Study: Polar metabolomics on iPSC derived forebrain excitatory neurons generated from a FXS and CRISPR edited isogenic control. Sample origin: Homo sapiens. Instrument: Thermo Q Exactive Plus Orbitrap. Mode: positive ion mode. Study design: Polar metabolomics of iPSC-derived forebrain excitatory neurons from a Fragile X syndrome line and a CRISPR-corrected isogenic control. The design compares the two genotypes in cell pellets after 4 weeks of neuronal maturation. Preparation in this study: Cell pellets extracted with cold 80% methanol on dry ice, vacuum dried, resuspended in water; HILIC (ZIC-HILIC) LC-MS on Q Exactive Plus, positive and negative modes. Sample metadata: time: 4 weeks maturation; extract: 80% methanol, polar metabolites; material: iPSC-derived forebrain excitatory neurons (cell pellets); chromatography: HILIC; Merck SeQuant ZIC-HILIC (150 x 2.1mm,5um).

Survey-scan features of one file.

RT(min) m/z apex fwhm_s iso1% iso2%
10.32 226.107 2.5e4 12 - -
10.32 163.087 1.7e4 12 - -
10.34 139.098 8.5e4 29 - -
10.34 456.840 4.6e4 54 - -
10.34 449.077 3.8e4 12 - -
10.34 134.081 3.5e4 165 - -
10.34 172.146 2.6e4 26 - -
10.37 163.098 4.9e4 48 - -
10.37 155.093 4.0e4 31 - -
10.37 221.074 3.0e4 131 - -
10.37 365.105 2.7e4 28 - -
10.37 170.129 2.5e4 15 - -
10.37 373.321 2.4e4 26 - -
10.39 427.095 2.0e5 13 14 -
10.39 221.186 7.7e4 28 - -
10.39 261.037 3.8e4 9 - -
10.39 446.116 2.9e4 9 - -
10.39 235.080 2.9e4 13 - -
10.39 147.065 2.7e4 47 - -
10.39 83.050 2.5e4 16 - -
10.39 190.134 2.1e4 12 - -
10.39 81.070 1.8e4 13 - -
10.42 144.048 4.1e5 32 8 -
10.42 287.087 2.7e5 10 9 -
10.42 269.077 9.6e4 12 - -
10.42 165.102 9.2e4 76 - -
10.42 263.087 8.6e4 12 - -
10.42 469.020 3.7e4 9 - -
10.42 420.161 3.5e4 9 - -
10.42 87.045 2.6e4 22 - -
10.44 84.045 4.2e5 13 - -
10.44 158.045 1.5e5 12 - -
10.44 631.170 1.2e5 9 - -
10.44 343.053 1.0e5 12 - -
10.44 123.075 8.5e4 34 - -
10.44 349.062 8.1e4 13 - -
10.44 241.082 7.1e4 12 - -
10.44 408.161 6.3e4 10 - -
10.44 366.150 5.0e4 12 - -
10.44 257.149 4.1e4 73 - -
